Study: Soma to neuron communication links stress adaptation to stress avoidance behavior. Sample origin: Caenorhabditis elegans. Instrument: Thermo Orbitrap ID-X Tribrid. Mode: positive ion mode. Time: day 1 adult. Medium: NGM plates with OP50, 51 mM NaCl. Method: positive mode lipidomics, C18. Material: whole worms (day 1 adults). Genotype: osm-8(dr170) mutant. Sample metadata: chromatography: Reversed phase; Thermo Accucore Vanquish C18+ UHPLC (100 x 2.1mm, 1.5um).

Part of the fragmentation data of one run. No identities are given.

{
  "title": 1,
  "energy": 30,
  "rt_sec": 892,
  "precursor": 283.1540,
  "mz_array": [61.847, 65.686, 95.086, 115.502, 119.641, 133.951],
  "intensity_array": [90, 80, 91, 99, 85, 100]
}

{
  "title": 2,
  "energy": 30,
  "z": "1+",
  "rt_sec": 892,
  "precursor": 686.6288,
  "mz_array": [72.631, 108.447, 138.749],
  "intensity_array": [95, 100, 93]
}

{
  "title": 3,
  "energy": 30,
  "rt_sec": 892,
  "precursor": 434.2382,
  "mz_array": [59.060, 85.053, 88.112, 407.047],
  "intensity_array": [54, 41, 100, 46]
}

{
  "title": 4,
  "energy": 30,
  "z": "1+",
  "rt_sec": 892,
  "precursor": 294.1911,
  "mz_array": [55.643, 64.540, 67.199, 71.172, 72.197, 74.747, 125.003, 129.881, 132.528, 155.348, 170.241, 288.717],
  "intensity_array": [77, 84, 80, 69, 75, 85, 82, 76, 77, 79, 73, 100]
}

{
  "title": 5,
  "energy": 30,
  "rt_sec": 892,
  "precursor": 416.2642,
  "mz_array": [83.478, 88.112, 102.128, 104.839, 176.201],
  "intensity_array": [24, 100, 34, 25, 25]
}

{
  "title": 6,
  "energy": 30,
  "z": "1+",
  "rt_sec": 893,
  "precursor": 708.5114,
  "mz_array": [109.067, 439.206, 495.265, 496.266, 551.329, 551.412, 552.335, 567.523, 597.159, 607.391, 608.389, 617.417, 663.450, 706.652],
  "intensity_array": [4, 12, 88, 5, 100, 2, 11, 6, 4, 69, 7, 4, 30, 4]
}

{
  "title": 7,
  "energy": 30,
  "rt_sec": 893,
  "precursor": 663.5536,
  "mz_array": [383.141, 439.203, 495.266, 496.272, 551.329, 552.334, 607.392, 608.395, 663.563],
  "intensity_array": [5, 26, 100, 11, 58, 9, 22, 4, 21]
}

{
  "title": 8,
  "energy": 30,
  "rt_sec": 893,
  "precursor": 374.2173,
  "mz_array": [60.972, 74.096, 88.112, 120.885, 208.990],
  "intensity_array": [33, 47, 100, 31, 37]
}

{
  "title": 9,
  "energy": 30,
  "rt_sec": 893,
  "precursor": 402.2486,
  "mz_array": [74.096, 88.112, 102.128, 130.163],
  "intensity_array": [20, 100, 59, 24]
}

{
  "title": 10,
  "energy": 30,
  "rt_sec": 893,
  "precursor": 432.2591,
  "mz_array": [59.060, 88.112, 112.000, 131.071],
  "intensity_array": [20, 100, 15, 17]
}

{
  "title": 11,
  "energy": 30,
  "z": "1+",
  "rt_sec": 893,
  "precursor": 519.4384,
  "mz_array": [59.060, 60.668, 70.275, 110.687, 179.264, 199.368, 276.574, 519.444],
  "intensity_array": [100, 41, 41, 41, 41, 40, 43, 100]
}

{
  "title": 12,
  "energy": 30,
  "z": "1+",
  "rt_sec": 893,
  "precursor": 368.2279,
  "mz_array": [68.776, 84.997, 196.068, 210.447, 246.359, 305.344],
  "intensity_array": [100, 87, 93, 90, 85, 99]
}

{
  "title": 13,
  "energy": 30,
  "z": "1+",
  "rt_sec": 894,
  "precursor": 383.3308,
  "mz_array": [88.112, 95.085, 97.958, 102.114, 268.727, 383.331],
  "intensity_array": [25, 23, 23, 24, 23, 100]
}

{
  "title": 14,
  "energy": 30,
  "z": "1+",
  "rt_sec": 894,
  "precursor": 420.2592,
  "mz_array": [88.112, 99.044, 177.858, 260.079, 407.652],
  "intensity_array": [97, 96, 93, 100, 93]
}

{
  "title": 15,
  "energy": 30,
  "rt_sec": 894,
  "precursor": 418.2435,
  "mz_array": [52.997, 74.096, 88.112, 142.926, 170.935, 301.758],
  "intensity_array": [29, 61, 100, 31, 39, 38]
}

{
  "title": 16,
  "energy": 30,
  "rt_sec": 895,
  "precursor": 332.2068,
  "mz_array": [88.112, 101.084, 186.858, 263.986, 278.136],
  "intensity_array": [100, 46, 40, 48, 45]
}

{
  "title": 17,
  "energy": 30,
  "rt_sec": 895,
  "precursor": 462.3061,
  "mz_array": [59.060, 87.379, 88.112, 102.128, 112.514],
  "intensity_array": [38, 36, 100, 45, 33]
}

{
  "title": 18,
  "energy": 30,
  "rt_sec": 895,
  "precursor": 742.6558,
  "mz_array": [88.112, 308.002, 601.559],
  "intensity_array": [100, 3, 3]
}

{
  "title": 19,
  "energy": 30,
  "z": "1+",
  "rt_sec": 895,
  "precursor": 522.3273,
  "mz_array": [59.060, 70.877, 88.112, 99.043, 102.128, 123.080],
  "intensity_array": [68, 47, 100, 41, 50, 61]
}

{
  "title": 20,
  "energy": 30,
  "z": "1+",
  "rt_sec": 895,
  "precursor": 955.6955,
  "mz_array": [121.924, 282.074, 300.084, 315.735, 638.611, 656.616, 690.279],
  "intensity_array": [22, 36, 39, 28, 100, 33, 25]
}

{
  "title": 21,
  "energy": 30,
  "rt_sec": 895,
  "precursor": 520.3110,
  "mz_array": [60.988, 88.112, 102.128, 308.868],
  "intensity_array": [54, 100, 79, 39]
}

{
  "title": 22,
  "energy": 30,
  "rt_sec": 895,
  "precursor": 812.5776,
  "mz_array": [85.101, 120.965, 124.037, 184.073, 222.014, 386.821, 591.571, 613.555, 711.534],
  "intensity_array": [4, 16, 6, 79, 100, 4, 9, 4, 6]
}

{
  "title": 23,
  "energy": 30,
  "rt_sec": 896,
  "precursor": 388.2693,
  "mz_array": [64.290, 88.112, 91.582, 93.248, 123.080, 141.705, 223.501, 234.481, 263.264, 278.353, 356.473],
  "intensity_array": [14, 100, 16, 14, 14, 15, 14, 15, 14, 14, 14]
}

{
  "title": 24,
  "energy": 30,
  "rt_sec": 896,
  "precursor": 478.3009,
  "mz_array": [59.060, 76.955, 88.112, 212.928],
  "intensity_array": [8, 8, 100, 5]
}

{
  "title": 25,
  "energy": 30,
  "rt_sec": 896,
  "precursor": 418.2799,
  "mz_array": [59.060, 74.096, 88.112, 99.043, 247.723, 271.025, 343.826],
  "intensity_array": [34, 44, 100, 34, 32, 35, 37]
}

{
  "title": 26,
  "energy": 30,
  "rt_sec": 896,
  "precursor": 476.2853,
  "mz_array": [63.485, 74.167, 77.638, 81.841, 88.112, 96.819, 217.268],
  "intensity_array": [44, 42, 45, 43, 100, 41, 41]
}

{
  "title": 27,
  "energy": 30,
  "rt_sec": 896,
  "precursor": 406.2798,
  "mz_array": [62.880, 88.112, 150.641, 354.078],
  "intensity_array": [49, 100, 49, 49]
}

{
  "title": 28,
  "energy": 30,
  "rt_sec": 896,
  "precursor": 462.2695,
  "mz_array": [55.910, 59.060, 88.112, 317.383],
  "intensity_array": [24, 25, 100, 29]
}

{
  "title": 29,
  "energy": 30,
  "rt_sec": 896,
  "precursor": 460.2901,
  "mz_array": [88.112, 119.085, 134.977, 135.080, 159.066, 383.316, 403.837],
  "intensity_array": [83, 81, 31, 34, 100, 88, 30]
}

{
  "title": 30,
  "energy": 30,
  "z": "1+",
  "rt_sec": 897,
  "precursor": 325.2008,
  "mz_array": [51.775, 55.503, 70.441, 102.467, 123.081, 151.175],
  "intensity_array": [65, 63, 70, 75, 100, 69]
}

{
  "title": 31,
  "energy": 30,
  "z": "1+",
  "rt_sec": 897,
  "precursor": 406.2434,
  "mz_array": [50.347, 81.611, 88.112, 92.698, 93.676, 111.533, 131.651, 240.157, 377.651],
  "intensity_array": [65, 77, 100, 81, 70, 73, 72, 78, 82]
}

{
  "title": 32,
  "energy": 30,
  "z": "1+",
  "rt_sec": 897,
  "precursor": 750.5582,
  "mz_array": [88.112, 120.967, 163.992, 164.007, 275.242, 398.347, 609.527, 707.497],
  "intensity_array": [100, 7, 2, 11, 2, 3, 3, 11]
}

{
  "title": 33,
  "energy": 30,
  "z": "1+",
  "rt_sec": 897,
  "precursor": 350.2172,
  "mz_array": [86.398, 191.452, 331.050],
  "intensity_array": [98, 95, 100]
}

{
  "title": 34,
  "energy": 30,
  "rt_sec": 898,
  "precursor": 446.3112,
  "mz_array": [59.060, 88.112, 102.128, 294.803],
  "intensity_array": [26, 100, 42, 17]
}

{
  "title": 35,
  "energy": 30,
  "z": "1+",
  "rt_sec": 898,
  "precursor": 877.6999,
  "mz_array": [143.020, 157.182, 562.463, 601.861, 669.890, 679.929],
  "intensity_array": [100, 81, 84, 92, 87, 96]
}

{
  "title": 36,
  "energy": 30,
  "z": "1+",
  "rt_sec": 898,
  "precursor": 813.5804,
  "mz_array": [85.101, 120.966, 128.029, 134.984, 184.073, 185.078, 205.849, 222.014, 223.018, 342.288, 463.654, 524.831, 592.574, 712.531],
  "intensity_array": [8, 19, 6, 6, 92, 11, 5, 100, 8, 5, 6, 5, 7, 7]
}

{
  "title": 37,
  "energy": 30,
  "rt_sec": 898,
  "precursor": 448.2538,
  "mz_array": [88.112, 99.044, 225.988, 315.836],
  "intensity_array": [100, 17, 13, 15]
}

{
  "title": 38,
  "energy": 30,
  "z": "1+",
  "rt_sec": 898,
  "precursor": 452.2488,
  "mz_array": [64.078, 89.059, 184.093, 239.146, 330.766, 440.931],
  "intensity_array": [43, 100, 41, 53, 65, 43]
}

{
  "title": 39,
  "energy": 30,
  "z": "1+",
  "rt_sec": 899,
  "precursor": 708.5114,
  "mz_array": [216.066, 227.855, 439.202, 495.266, 496.267, 551.328, 552.334, 607.391, 608.394, 663.454],
  "intensity_array": [4, 4, 12, 87, 5, 100, 11, 72, 10, 32]
}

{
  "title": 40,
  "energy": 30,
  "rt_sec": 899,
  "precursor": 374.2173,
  "mz_array": [74.097, 83.021, 87.044, 88.112, 169.085],
  "intensity_array": [32, 28, 28, 100, 29]
}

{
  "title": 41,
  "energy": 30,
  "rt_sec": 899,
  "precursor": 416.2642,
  "mz_array": [51.514, 88.112, 102.397, 137.021],
  "intensity_array": [21, 100, 24, 19]
}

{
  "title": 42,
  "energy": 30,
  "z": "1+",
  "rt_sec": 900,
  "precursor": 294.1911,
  "mz_array": [50.035, 123.080, 241.227, 272.285],
  "intensity_array": [73, 100, 76, 79]
}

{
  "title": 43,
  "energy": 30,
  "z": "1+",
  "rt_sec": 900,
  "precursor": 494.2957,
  "mz_array": [69.844, 99.044, 200.216],
  "intensity_array": [92, 100, 92]
}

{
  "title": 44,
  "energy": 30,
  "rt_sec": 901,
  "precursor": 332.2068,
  "mz_array": [88.112, 112.906, 133.163, 134.912, 221.901, 221.927],
  "intensity_array": [100, 33, 41, 34, 36, 41]
}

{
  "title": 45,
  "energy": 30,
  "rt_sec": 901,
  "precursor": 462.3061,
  "mz_array": [88.112, 97.065, 102.127, 124.098],
  "intensity_array": [100, 24, 53, 20]
}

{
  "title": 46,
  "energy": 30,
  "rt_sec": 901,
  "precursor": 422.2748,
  "mz_array": [59.079, 175.038, 208.881, 283.265, 340.320, 384.902],
  "intensity_array": [7, 6, 6, 8, 100, 6]
}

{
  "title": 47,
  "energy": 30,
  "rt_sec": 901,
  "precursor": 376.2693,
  "mz_array": [59.060, 88.112, 99.044, 362.694],
  "intensity_array": [63, 100, 36, 34]
}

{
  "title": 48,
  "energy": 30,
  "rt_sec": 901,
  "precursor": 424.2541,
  "mz_array": [66.096, 88.112, 133.086, 262.968, 341.327, 352.404],
  "intensity_array": [56, 78, 100, 56, 86, 52]
}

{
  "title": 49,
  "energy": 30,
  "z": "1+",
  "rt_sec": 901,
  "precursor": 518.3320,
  "mz_array": [59.060, 88.112, 99.912, 323.328, 336.971, 402.362],
  "intensity_array": [51, 100, 37, 39, 37, 42]
}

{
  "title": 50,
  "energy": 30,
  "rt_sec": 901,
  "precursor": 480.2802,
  "mz_array": [83.987, 88.112, 111.004, 339.289, 451.770],
  "intensity_array": [32, 100, 31, 62, 35]
}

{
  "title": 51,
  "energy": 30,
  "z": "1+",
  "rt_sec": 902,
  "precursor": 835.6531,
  "mz_array": [102.055, 146.982, 343.363, 363.374, 566.172, 591.567, 619.569, 727.114, 740.799],
  "intensity_array": [83, 38, 20, 23, 25, 100, 63, 27, 25]
}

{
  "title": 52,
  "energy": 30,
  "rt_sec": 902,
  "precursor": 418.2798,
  "mz_array": [54.161, 59.060, 68.651, 88.112, 97.761, 137.097, 193.621, 288.671, 315.458],
  "intensity_array": [23, 39, 21, 100, 23, 22, 25, 25, 26]
}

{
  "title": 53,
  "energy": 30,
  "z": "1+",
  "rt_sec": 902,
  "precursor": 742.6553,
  "mz_array": [88.112, 111.948, 407.091, 432.862],
  "intensity_array": [100, 98, 82, 83]
}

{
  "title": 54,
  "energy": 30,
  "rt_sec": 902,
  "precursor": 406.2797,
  "mz_array": [70.469, 77.573, 84.115, 88.112, 97.065, 98.269, 102.602, 153.672, 214.395],
  "intensity_array": [49, 50, 50, 100, 58, 58, 53, 53, 51]
}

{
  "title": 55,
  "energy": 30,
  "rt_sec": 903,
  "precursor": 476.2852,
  "mz_array": [56.028, 59.060, 75.886, 85.063, 88.112, 201.086, 299.234, 308.326, 330.268],
  "intensity_array": [49, 100, 47, 48, 85, 49, 54, 56, 49]
}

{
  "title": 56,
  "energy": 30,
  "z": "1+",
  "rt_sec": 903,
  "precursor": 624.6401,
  "mz_array": [88.112, 204.857, 419.252],
  "intensity_array": [100, 26, 24]
}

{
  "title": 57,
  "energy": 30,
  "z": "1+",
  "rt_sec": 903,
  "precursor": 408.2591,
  "mz_array": [97.064, 101.059, 159.174, 170.029, 248.981, 387.265],
  "intensity_array": [97, 73, 82, 81, 100, 94]
}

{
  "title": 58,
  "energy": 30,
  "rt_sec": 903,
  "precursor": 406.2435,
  "mz_array": [86.908, 88.112, 123.080, 242.102, 295.181, 351.384],
  "intensity_array": [42, 100, 46, 42, 46, 45]
}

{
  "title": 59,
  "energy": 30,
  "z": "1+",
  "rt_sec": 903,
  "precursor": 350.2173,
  "mz_array": [97.064, 155.907, 197.222, 300.279],
  "intensity_array": [91, 82, 100, 92]
}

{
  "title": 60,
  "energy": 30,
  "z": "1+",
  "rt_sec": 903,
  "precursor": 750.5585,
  "mz_array": [88.112, 120.966, 153.907, 164.008, 167.914, 358.241, 364.374, 508.784, 583.800, 587.546, 707.496],
  "intensity_array": [100, 6, 3, 5, 3, 2, 3, 2, 2, 3, 7]
}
